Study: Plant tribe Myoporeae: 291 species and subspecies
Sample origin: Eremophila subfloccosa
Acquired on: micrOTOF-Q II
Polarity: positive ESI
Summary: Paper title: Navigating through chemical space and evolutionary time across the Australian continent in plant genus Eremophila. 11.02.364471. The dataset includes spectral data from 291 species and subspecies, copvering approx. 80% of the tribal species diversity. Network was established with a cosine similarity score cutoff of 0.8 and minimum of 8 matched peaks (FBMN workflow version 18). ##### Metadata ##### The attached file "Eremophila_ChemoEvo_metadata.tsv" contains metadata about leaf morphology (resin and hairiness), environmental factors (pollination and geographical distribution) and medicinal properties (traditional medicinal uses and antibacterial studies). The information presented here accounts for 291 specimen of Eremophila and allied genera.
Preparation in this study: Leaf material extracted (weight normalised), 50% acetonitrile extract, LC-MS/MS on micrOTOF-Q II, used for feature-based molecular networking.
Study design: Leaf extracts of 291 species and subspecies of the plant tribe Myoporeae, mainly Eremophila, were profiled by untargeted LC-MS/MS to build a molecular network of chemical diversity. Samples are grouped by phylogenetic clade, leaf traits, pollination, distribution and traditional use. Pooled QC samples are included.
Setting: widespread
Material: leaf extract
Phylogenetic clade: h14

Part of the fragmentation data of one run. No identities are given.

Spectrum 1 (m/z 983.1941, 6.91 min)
strong (>30%): 477.102 507.112
medium (5-30%): 478.106 479.085 507.309 508.121 509.183 663.212

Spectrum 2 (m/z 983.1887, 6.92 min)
strong (>30%): 477.103 507.112
medium (5-30%): 477.240 478.106 508.114
weak (<5%): 565.223

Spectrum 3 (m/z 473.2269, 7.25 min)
strong (>30%): 69.070 97.065 115.076 127.038 145.049 259.121
medium (5-30%): 73.068 85.028 97.026 98.025 116.076 137.061 179.104 187.061 223.106 240.122 241.104 260.125 287.126 291.069
weak (<5%): 109.036 269.097

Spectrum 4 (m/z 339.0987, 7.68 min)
strong (>30%): 177.055
medium (5-30%): 81.035 85.029 97.027 109.026 117.035 126.057 127.039 145.026 178.062 187.065
weak (<5%): 69.032 115.015 179.058 251.126

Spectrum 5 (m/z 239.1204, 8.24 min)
strong (>30%): 175.112
medium (5-30%): 69.067 93.070 105.070 107.085 109.099 119.089 133.104 135.117 139.039 147.117 149.141 151.062 151.108 153.056 161.093 176.115 179.105 221.113
weak (<5%): 67.053 121.107 177.125

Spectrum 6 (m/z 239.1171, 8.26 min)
strong (>30%): 175.111 179.104
medium (5-30%): 105.068 107.084 133.061 133.103 147.116 151.111 161.094 176.115 221.120
weak (<5%): 69.069 81.068 93.069 106.074 109.098 119.092 179.153

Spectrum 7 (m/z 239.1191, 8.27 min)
strong (>30%): 175.112
medium (5-30%): 105.070 107.087 109.069 109.100 121.101 147.116 176.124 179.107 221.114
weak (<5%): 131.081 151.109 151.188 174.133

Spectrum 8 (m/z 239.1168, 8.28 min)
strong (>30%): 175.110
medium (5-30%): 105.070 107.084 108.088 119.086 133.101 147.118 151.111 176.115 179.107 180.120 221.120
weak (<5%): 93.075 122.103 161.155

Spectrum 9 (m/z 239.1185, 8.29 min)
strong (>30%): 175.111
medium (5-30%): 105.068 107.085 109.100 135.117 147.121 151.115 176.116 179.104 221.162
weak (<5%): 83.096 119.072 201.173

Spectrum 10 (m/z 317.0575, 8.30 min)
strong (>30%): 302.042
medium (5-30%): 119.081 274.041 274.145 303.047
weak (<5%): 105.067

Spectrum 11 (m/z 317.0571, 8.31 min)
strong (>30%): 302.042
medium (5-30%): 274.065 302.133 302.216 303.040 303.102
weak (<5%): 137.091 275.062 304.050

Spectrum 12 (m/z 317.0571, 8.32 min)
strong (>30%): 302.043
medium (5-30%): 274.049 303.051
weak (<5%): 272.029

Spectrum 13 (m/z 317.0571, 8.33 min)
strong (>30%): 302.041
medium (5-30%): 303.045
weak (<5%): 106.084 274.039 287.047 304.044 315.036

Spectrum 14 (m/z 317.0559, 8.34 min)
strong (>30%): 302.043
medium (5-30%): 303.045
weak (<5%): 67.054 145.118 274.039 302.171

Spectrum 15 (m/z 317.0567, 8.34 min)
strong (>30%): 302.043
medium (5-30%): 274.046 303.044
weak (<5%): 195.113

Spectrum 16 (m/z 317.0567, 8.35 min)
strong (>30%): 302.042
medium (5-30%): 137.016 303.042
weak (<5%): 91.064 168.008 233.033 274.042 285.030 286.080 304.044

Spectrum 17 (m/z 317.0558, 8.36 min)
strong (>30%): 302.040
medium (5-30%): 303.043
weak (<5%): 255.166 274.051

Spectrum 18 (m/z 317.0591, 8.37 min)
strong (>30%): 302.040
medium (5-30%): 153.017 303.052
weak (<5%): 137.022 284.078

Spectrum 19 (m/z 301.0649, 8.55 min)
strong (>30%): 286.048
medium (5-30%): 107.080 171.091 221.157 239.206 271.055 287.052

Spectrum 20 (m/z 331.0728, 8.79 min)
strong (>30%): 316.058
medium (5-30%): 170.083 225.156 317.060

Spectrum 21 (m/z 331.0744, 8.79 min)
strong (>30%): 316.062
medium (5-30%): 203.179 269.138 317.060 329.274

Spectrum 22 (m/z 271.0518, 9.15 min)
strong (>30%): 83.053 111.008 111.043 125.086 153.017
medium (5-30%): 71.050 119.047

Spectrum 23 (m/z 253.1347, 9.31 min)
strong (>30%): 189.127 207.139 235.132
medium (5-30%): 81.070 93.069 107.085 119.082 121.102 131.087 135.079 137.136 145.099 146.099 147.120 161.133 162.132 163.106 179.105 190.132 191.113 208.143 217.137

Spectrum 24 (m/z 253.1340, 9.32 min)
strong (>30%): 189.128 207.138 235.131
medium (5-30%): 93.068 105.067 107.085 119.083 135.115 145.100 147.110 151.116 161.133 165.086 173.096 175.118 179.104 190.133 191.106 208.142 236.132
weak (<5%): 121.104 151.075

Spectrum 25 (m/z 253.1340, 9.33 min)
strong (>30%): 189.126 207.138
medium (5-30%): 105.070 107.085 109.103 119.086 121.103 131.086 135.119 145.099 147.115 149.096 151.076 161.128 173.096 173.131 179.106 179.140 191.104 208.144 217.121 235.132

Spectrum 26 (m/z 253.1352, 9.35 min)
strong (>30%): 189.127 207.137 235.134
medium (5-30%): 93.072 105.070 107.084 119.087 121.103 131.084 147.079 149.092 149.134 161.129 163.111 165.094 173.093 179.106 179.142 190.128 191.107 208.141 217.122

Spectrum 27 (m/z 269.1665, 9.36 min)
strong (>30%): 107.086 145.101 147.116 149.131 187.150
medium (5-30%): 71.047 81.068 93.072 95.084 101.060 105.069 121.101 123.115 131.087 133.102 159.116 163.108 173.134 175.107 191.145 205.160 206.163

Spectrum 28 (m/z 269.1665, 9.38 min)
strong (>30%): 107.085 145.100 147.117 149.132 205.157
medium (5-30%): 81.070 93.069 95.085 101.060 105.071 119.085 121.102 131.086 135.116 149.096 150.136 159.118 161.132 163.110 175.114 187.150 189.171

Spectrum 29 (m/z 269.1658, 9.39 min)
strong (>30%): 145.101 147.117 149.133
medium (5-30%): 81.072 93.071 95.086 105.069 107.086 121.102 131.085 133.101 135.114 146.109 149.095 159.116 163.113 163.142 175.108 187.147 188.151 191.141 205.159

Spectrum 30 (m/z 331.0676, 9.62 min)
strong (>30%): 270.049 298.043 316.065
medium (5-30%): 99.069 173.139 257.126 271.125 273.073 288.062 299.038 315.052 317.061
